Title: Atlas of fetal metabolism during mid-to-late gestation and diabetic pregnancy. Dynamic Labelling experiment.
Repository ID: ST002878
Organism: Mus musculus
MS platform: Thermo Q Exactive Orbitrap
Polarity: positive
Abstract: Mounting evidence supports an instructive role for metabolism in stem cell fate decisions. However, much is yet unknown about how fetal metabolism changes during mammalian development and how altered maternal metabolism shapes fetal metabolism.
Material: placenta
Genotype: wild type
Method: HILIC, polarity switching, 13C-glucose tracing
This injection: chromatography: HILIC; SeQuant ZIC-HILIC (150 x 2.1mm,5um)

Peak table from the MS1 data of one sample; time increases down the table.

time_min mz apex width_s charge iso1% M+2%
13.65 252.0482 1.6e4 156 - - -
13.65 112.0759 8.7e3 242 - - -
13.65 179.9901 6.8e3 192 - - -
13.65 303.9023 5.4e3 143 - - -
13.65 97.0400 4.5e3 137 - - -
13.65 240.1701 3.5e3 93 - - -
13.70 278.9023 1.2e4 149 - - -
13.70 119.0855 7.2e3 26 - - -
13.70 280.9828 7.0e3 136 - - -
13.70 214.1794 3.9e3 56 - - -
13.75 236.0809 6.2e3 156 - - -
13.75 171.1013 4.0e3 26 - - -
13.75 227.1388 3.0e3 26 - - -
13.81 257.9670 1.3e4 156 - - -
13.81 129.0909 3.2e3 47 - - -
13.86 113.1156 1.2e5 30 - - -
13.86 212.0846 3.8e4 199 - - -
13.86 233.9670 2.5e4 149 - - -
13.86 332.1845 3.9e3 113 - - -
13.86 232.0400 3.4e3 23 - - -
13.86 245.1490 2.8e3 24 - - -
13.92 382.8755 1.3e4 156 - - -
13.92 174.0007 1.2e4 159 - - -
13.92 212.0781 7.2e3 27 - - -
13.92 338.9070 7.0e3 146 - - -
13.92 212.0619 4.0e3 90 - - -
13.92 137.1323 3.6e3 53 - - -
13.97 297.9594 1.3e4 123 - - -
13.97 256.9831 1.2e4 156 - - -
13.97 256.9329 6.6e3 162 - - -
13.97 92.0710 4.0e3 153 - - -
13.97 314.3045 3.6e3 47 - - -
14.03 352.9204 2.2e4 116 - - -
14.03 215.0765 8.1e3 113 - - -
14.03 334.9100 6.6e3 149 - - -
14.03 545.9966 6.3e3 152 - - -
14.03 454.8682 5.2e3 90 - - -
14.03 334.9600 4.1e3 63 - - -
14.03 251.9776 4.1e3 90 - - -
14.03 364.8648 4.1e3 83 - - -
14.03 663.9655 4.0e3 60 - - -
14.03 172.1693 3.7e3 113 - - -
14.03 585.9889 3.5e3 33 - - -
14.03 137.0248 3.5e3 73 - - -
14.03 240.1224 3.4e3 66 - - -
14.09 351.9364 1.9e4 139 - - -
14.09 300.9276 6.1e3 142 - - -
14.09 346.9809 3.3e3 43 - - -
14.09 233.1896 2.8e3 30 - - -
14.15 304.8987 1.7e4 156 - - -
14.15 452.8793 1.5e4 139 - - -
14.15 378.8995 1.2e4 146 - - -
14.15 400.8853 7.3e3 152 - - -
14.15 515.9857 4.9e3 97 - - -
14.15 556.8522 3.8e3 43 - - -
14.15 186.1851 3.7e3 17 - - -
14.15 274.9314 2.5e3 14 - - -
14.20 109.1014 5.7e4 50 - - -
14.20 143.0394 4.8e4 202 - - -
14.20 198.0007 2.1e4 149 - - -
14.20 375.9363 1.3e4 146 - - -
14.20 274.9934 9.9e3 123 - - -
14.20 404.8576 5.8e3 123 - - -
14.20 376.8992 3.9e3 53 - - -
14.20 292.0347 3.3e3 43 - - -
14.26 274.9434 2.6e4 120 - - -
14.26 202.0682 1.5e4 173 - - -
14.26 197.0167 1.3e4 162 - - -
14.26 421.1722 9.4e3 166 - - -
14.26 322.9095 8.2e3 152 - - -
14.26 116.0819 5.8e3 20 - - -
14.26 238.1794 5.0e3 156 - - -
14.26 227.2003 3.9e3 57 - - -
14.26 244.1326 3.7e3 43 - - -
14.26 542.8142 3.2e3 23 - - -
14.31 300.8842 6.5e3 140 - - -
14.31 390.8760 6.5e3 97 - - -
14.31 243.9359 4.2e3 70 - - -
14.31 305.8983 3.4e3 34 - - -
14.37 218.9359 8.7e3 149 - - -
14.37 140.9588 8.5e3 143 - - -
14.37 278.2015 3.9e3 67 - - -
14.42 374.9023 4.2e4 110 1 16 -
14.42 438.8402 1.4e4 73 - - -
14.42 335.1566 8.8e3 180 - - -
14.42 273.9594 8.8e3 110 - - -
14.42 344.8910 6.8e3 153 - - -
14.42 202.8854 3.9e3 34 - - -
14.42 227.1387 3.5e3 27 - - -
14.48 244.9321 1.5e4 159 - - -
14.48 460.8216 5.7e3 63 - - -
14.53 422.8643 1.0e4 37 - - -
14.53 242.9067 7.6e3 169 - - -
14.53 115.1231 6.8e3 56 - - -
14.53 160.9012 5.6e3 123 - - -
14.53 240.9178 5.0e3 70 - - -
14.53 426.8389 4.1e3 27 - - -
14.53 105.0701 3.4e3 33 - - -
14.53 278.9147 3.2e3 23 - - -
14.53 262.8996 2.7e3 14 - - -
14.59 296.9253 2.9e4 63 - - -
14.59 89.1077 2.2e4 50 - - -
14.59 196.9668 9.0e3 83 - - -
14.59 360.8630 7.8e3 50 - - -
14.59 400.8557 7.6e3 43 - - -
14.59 219.9826 6.9e3 86 - - -
14.59 164.9203 5.8e3 80 - - -
14.59 326.8805 5.8e3 73 - - -
14.59 141.1384 5.7e3 53 - - -
14.59 265.9176 4.5e3 17 - - -
14.59 382.8449 3.9e3 20 - - -
14.59 297.9249 3.6e3 20 - - -
14.59 314.3042 2.9e3 17 - - -
14.59 83.0860 2.6e3 23 - - -
14.59 214.1793 2.5e3 20 - - -
14.65 266.9140 1.3e4 50 - - -
14.65 300.8966 9.4e3 43 - - -
14.65 378.8740 9.2e3 46 - - -
14.65 366.8715 8.3e3 63 - - -
14.65 110.0967 7.3e3 76 - - -
14.65 444.8470 5.4e3 66 - - -
14.65 466.8274 4.6e3 23 - - -
14.65 288.8958 4.5e3 20 - - -
14.65 224.1274 3.2e3 40 - - -
14.70 317.9963 1.2e4 70 - - -
14.70 202.9333 1.1e4 56 - - -
14.70 362.8967 9.0e3 53 - - -
14.70 200.1642 4.8e3 150 - - -
14.70 422.8375 4.8e3 23 - - -
14.70 133.1011 4.8e3 139 - - -
14.70 572.7914 3.9e3 27 - - -
14.70 103.0868 3.4e3 126 - - -
14.75 186.9117 3.2e4 56 - - -
14.75 226.9040 2.6e4 53 - - -
14.75 128.9579 8.8e3 36 - - -
14.75 322.8786 7.6e3 46 - - -
14.75 129.0910 3.6e3 30 - - -
14.75 98.0715 2.8e3 37 - - -
14.81 218.9484 2.0e4 59 - - -
14.81 266.8963 1.6e4 50 - - -
14.81 362.0222 1.2e4 59 - - -
14.81 529.9237 5.2e3 39 - - -
14.81 463.9524 4.9e3 36 - - -
14.81 578.7995 4.4e3 29 - - -
14.81 488.8094 4.4e3 27 - - -
14.81 209.0596 3.3e3 63 - - -
14.87 113.1156 1.1e5 270 - - -
14.87 467.9863 8.6e3 46 - - -
14.87 402.0148 8.3e3 46 - - -
14.87 494.8147 4.7e3 29 - - -
14.87 204.9223 4.1e3 40 - - -
14.87 206.0667 3.5e3 103 - - -
14.92 357.9887 1.4e4 50 - - -
14.92 332.8678 1.3e4 53 - - -
14.92 388.8506 6.4e3 43 - - -
14.92 262.9122 5.6e3 36 - - -
14.92 482.8214 5.1e3 29 - - -
14.92 522.8139 4.2e3 30 - - -
14.92 284.9198 4.1e3 36 - - -
14.92 259.1684 3.5e3 56 - - -
14.92 244.1903 3.1e3 30 - - -
14.97 250.8912 3.3e4 50 - - -
14.97 423.9602 9.2e3 50 - - -
14.97 406.2019 9.2e3 190 - - -
14.97 412.8689 6.4e3 29 - - -
14.97 306.9014 4.8e3 33 - - -
14.97 380.8991 4.2e3 20 - - -
14.97 500.8224 4.1e3 20 - - -
14.97 99.0443 4.0e3 33 - - -
14.97 460.8393 4.0e3 26 - - -
15.03 502.8116 1.0e4 36 - - -
15.03 398.8394 8.2e3 63 - - -
15.03 393.4427 5.9e3 39 - - -
15.03 162.9532 5.4e3 53 - - -
15.03 550.8109 3.9e3 43 - - -
15.03 551.9684 3.8e3 29 - - -
15.03 291.1694 3.2e3 26 - - -
15.03 184.0966 3.1e3 33 - - -
15.08 290.8835 3.3e4 50 - - -
15.08 119.0856 8.3e3 144 - - -
15.08 608.7750 7.9e3 36 - - -
15.08 334.8732 4.9e3 36 - - -
15.08 541.3978 4.8e3 33 - - -
15.08 750.7320 3.5e3 13 - - -
15.08 183.1379 3.5e3 39 - - -
15.14 90.0917 4.8e4 310 - - -
15.14 396.8477 1.8e4 43 - - -
15.14 573.9499 6.6e3 39 - - -
15.14 446.4252 6.5e3 20 - - -
15.14 507.9786 6.2e3 39 - - -
15.14 488.4156 5.4e3 26 - - -
15.14 600.7794 4.7e3 36 - - -
15.14 186.1852 3.6e3 16 - - -
15.14 314.1785 3.5e3 26 - - -
15.14 261.1592 3.3e3 16 - - -
15.19 109.1014 5.6e4 200 - - -
15.19 180.9637 2.7e4 63 - - -
15.19 356.8550 2.3e4 46 - - -
15.19 240.9299 8.6e3 43 - - -
15.19 352.8991 5.8e3 43 - - -
15.19 206.9430 5.3e3 67 - - -
15.19 478.8378 5.1e3 30 - - -
15.19 418.8557 5.0e3 30 - - -
15.19 316.9044 5.0e3 36 - - -
15.19 569.9162 4.4e3 33 - - -
15.19 588.7850 4.4e3 20 - - -
15.25 88.0761 1.1e5 426 - - -
15.25 212.0864 3.9e4 133 - - -
15.25 286.9275 1.6e4 50 - - -
15.25 462.8190 1.4e4 43 - - -
15.25 568.7830 1.2e4 39 - - -
15.25 112.1160 8.4e3 58 - - -
15.25 674.7458 7.9e3 30 - - -
15.25 272.9145 5.6e3 36 - - -
15.25 552.3890 3.9e3 17 - - -
15.30 195.1378 4.6e3 353 - - -
15.30 610.7684 3.4e3 26 - - -
15.36 405.1985 4.2e4 187 - - -
15.36 487.8404 1.0e4 37 - - -
15.36 448.8496 6.2e3 50 - - -
15.36 484.8419 5.9e3 57 - - -
15.36 549.8055 4.3e3 16 - - -
15.36 235.1691 3.7e3 130 - - -
15.41 112.1084 1.0e4 137 - - -
15.41 700.7650 9.8e3 34 - - -
15.41 866.7234 5.4e3 27 - - -
15.41 131.0814 4.1e3 30 - - -
15.41 87.0557 3.4e3 54 - - -
15.47 530.8276 8.0e4 31 - - -
15.47 614.8097 7.1e4 31 1 10 -
15.47 541.8185 4.8e4 24 - - -
15.47 720.7736 4.6e4 31 - - -
15.47 499.8271 3.5e4 24 - - -
15.47 561.8275 3.0e4 24 - - -
15.47 519.8381 2.7e4 24 - - -
15.47 625.7836 1.8e4 24 - - -
15.47 906.7750 1.8e4 27 - - -
15.47 625.8002 1.7e4 27 - - -
15.47 488.8363 1.7e4 27 - - -
15.47 550.8367 1.6e4 24 - - -
15.47 751.7733 1.5e4 24 - - -
15.47 477.8455 1.4e4 24 - - -
15.47 738.8099 1.4e4 27 - - -
15.47 954.6844 1.3e4 27 - - -
15.47 718.8012 1.3e4 27 - - -
15.47 393.8631 1.3e4 24 - - -
15.47 729.7914 1.2e4 24 - - -
15.47 824.7650 1.2e4 20 - - -
15.47 968.7740 8.5e3 30 - - -
15.47 846.7472 8.5e3 17 - - -
15.47 990.7561 8.3e3 24 - - -
15.47 802.7820 8.0e3 20 - - -
15.47 466.8553 7.5e3 34 - - -
15.47 136.1121 3.2e3 24 - - -
15.52 318.8994 1.2e5 20 - - -
15.52 658.7734 1.0e5 31 1 8 -
15.52 592.8014 9.2e4 34 1 7 26
15.52 402.8815 9.1e4 24 1 7 -
15.52 208.9383 9.1e4 17 - - -
15.52 166.9747 8.6e4 20 - - -
15.52 592.8276 5.9e4 31 1 8 -
15.52 252.9278 5.2e4 17 - - -
15.52 764.7373 5.1e4 27 1 13 -
15.52 698.7915 4.9e4 31 1 14 -
15.52 314.9020 4.7e4 27 - - -
15.52 676.8099 4.7e4 31 - - -
15.52 316.1875 4.4e4 63 1 17 -
15.52 698.7643 4.3e4 31 - - -
15.52 782.7742 4.0e4 27 - - -
15.52 252.0247 3.5e4 20 - - -
15.52 742.7558 3.4e4 27 - - -
15.52 804.7570 3.4e4 27 - - -
15.52 140.9713 3.1e4 70 - - -
15.52 667.7918 3.0e4 24 - - -
15.52 605.7915 3.0e4 24 - - -
15.52 654.8282 2.9e4 27 - - -
15.52 656.8013 2.7e4 24 - - -
15.52 709.7834 2.5e4 20 - - -
15.52 583.8095 2.5e4 24 - - -
15.52 358.8916 2.3e4 27 - - -
15.52 844.7735 2.2e4 24 - - -
15.52 296.0509 2.2e4 20 - - -
15.52 760.7920 2.1e4 24 - - -
15.52 464.8819 2.1e4 24 - - -
15.52 740.7838 2.0e4 24 - - -
15.52 256.0585 2.0e4 20 - - -
15.52 603.8191 2.0e4 24 - - -
15.52 711.7534 1.8e4 20 - - -
15.52 634.8191 1.7e4 24 - - -
15.52 866.7575 1.5e4 20 - - -
15.52 354.8943 1.5e4 47 - - -
15.52 581.8366 1.4e4 24 - - -
15.52 888.7387 1.4e4 20 - - -
15.52 645.8101 1.4e4 24 - - -
15.52 813.7735 1.4e4 20 - - -
15.52 815.7471 1.3e4 24 - - -
15.52 665.8186 1.3e4 20 - - -
15.52 632.8461 1.3e4 27 - - -
15.52 848.7185 1.2e4 20 - - -
15.52 837.7260 1.2e4 17 - - -
15.52 771.7821 1.2e4 24 - - -
15.52 950.7383 1.1e4 24 - - -
15.52 910.7231 1.1e4 24 - - -
15.52 375.1882 1.1e4 27 - - -
15.52 623.8284 1.1e4 20 - - -
15.52 216.0660 9.8e3 67 - - -
15.52 707.8093 9.6e3 17 - - -
15.52 884.7908 8.9e3 30 - - -
15.52 398.8842 8.3e3 27 - - -
15.52 250.1774 8.3e3 37 - - -
15.52 539.8455 7.9e3 20 - - -
15.52 784.7435 7.8e3 20 - - -
15.52 800.8092 7.6e3 47 - - -
15.52 791.7913 6.9e3 17 - - -
15.52 806.7274 6.8e3 17 - - -
15.52 749.7997 6.8e3 20 - - -
15.52 696.8183 6.7e3 14 - - -
15.52 606.2930 6.4e3 14 - - -
15.52 292.8754 6.2e3 77 - - -
15.52 647.7818 6.0e3 17 - - -
15.52 497.8546 5.6e3 20 - - -
15.52 126.0549 5.6e3 217 - - -
15.52 135.0803 5.1e3 213 - - -
15.52 939.7464 5.0e3 14 - - -
15.52 158.0962 4.4e3 40 - - -
15.52 81.0259 3.5e3 41 - - -
15.58 424.8633 9.8e4 34 - - -
15.58 128.9587 8.0e4 17 - - -
15.58 636.7916 6.8e4 31 - - -
15.58 508.8460 5.7e4 34 - - -
15.58 296.9175 4.2e4 17 - - -
15.58 570.8459 3.7e4 34 - - -
15.58 486.8632 3.5e4 34 - - -
15.58 128.9603 3.5e4 14 - - -
15.58 466.8410 3.2e4 24 - - -
15.58 826.7380 2.8e4 27 - - -
15.58 435.8544 2.7e4 27 - - -
15.58 928.7569 1.9e4 24 - - -
15.58 420.8659 1.9e4 34 - - -
15.58 687.8005 1.9e4 24 - - -
15.58 870.7001 1.7e4 27 - - -
15.58 128.9619 1.6e4 14 - - -
15.58 822.7920 1.6e4 24 - - -
15.58 128.9444 1.6e4 14 - - -
15.58 762.7655 1.6e4 20 - - -
15.58 793.7650 1.4e4 20 - - -
15.58 413.8592 1.3e4 24 - - -
15.58 835.7554 1.3e4 20 - - -
15.58 548.8634 1.2e4 27 - - -
15.58 932.7021 1.2e4 31 - - -
15.58 773.7551 1.1e4 17 - - -
15.58 716.8278 1.1e4 30 - - -
15.58 855.7648 1.1e4 20 - - -
15.58 234.9050 1.1e4 14 - - -
15.58 897.7561 1.1e4 17 - - -
15.58 689.7731 1.0e4 14 - - -
15.58 572.8033 1.0e4 20 - - -
15.58 380.8994 9.8e3 14 - - -
15.58 877.7452 9.3e3 17 - - -
15.58 753.7448 9.1e3 17 - - -
15.58 822.7398 8.7e3 24 - - -
15.58 833.7814 8.5e3 14 - - -
15.58 908.7447 8.2e3 17 - - -
15.58 795.7368 7.5e3 20 - - -
15.58 447.3471 7.2e3 17 - - -
15.58 976.6641 6.9e3 20 - - -
15.58 890.7087 5.5e3 14 - - -
15.58 899.7279 5.2e3 14 - - -
15.70 84.9117 9.6e4 17 - - -
15.70 86.9091 4.4e4 17 - - -
15.70 228.0061 2.0e4 24 - - -
15.76 356.8551 1.0e5 11 - - -
15.76 396.8475 7.5e4 11 - - -
15.76 184.9197 5.1e4 14 - - -
15.76 112.1162 9.0e3 137 - - -
15.76 182.9486 6.8e3 37 - - -
15.82 322.8312 7.6e4 10 - - -
15.82 138.9192 5.3e4 14 - - -
15.82 200.8935 5.2e4 14 - - -
15.82 146.9253 5.0e4 17 - - -
15.87 282.8388 1.0e5 14 - - -
15.87 382.7948 1.6e4 10 - - -
15.93 78.9562 7.2e4 31 - - -
15.93 436.7245 3.9e4 27 - - -
15.93 498.7246 2.5e4 24 - - -
15.93 218.8655 1.9e4 27 - - -
15.93 112.1087 8.9e3 107 - - -
15.93 80.9542 5.9e3 37 - - -
15.93 164.8974 5.5e3 30 - - -
15.93 266.1507 5.0e3 31 - - -
15.98 316.7846 1.0e5 17 - - -
15.98 370.7528 1.0e5 17 - - -
15.98 198.9224 9.9e4 24 - - -
15.98 216.8674 8.9e4 27 - - -
15.98 180.8712 7.6e4 17 - - -
15.98 354.7789 6.8e4 27 - - -
15.98 234.8393 5.5e4 17 - - -
15.98 276.8308 5.1e4 17 - - -
15.98 452.6984 4.5e4 17 - - -
15.98 372.7509 4.3e4 17 - - -
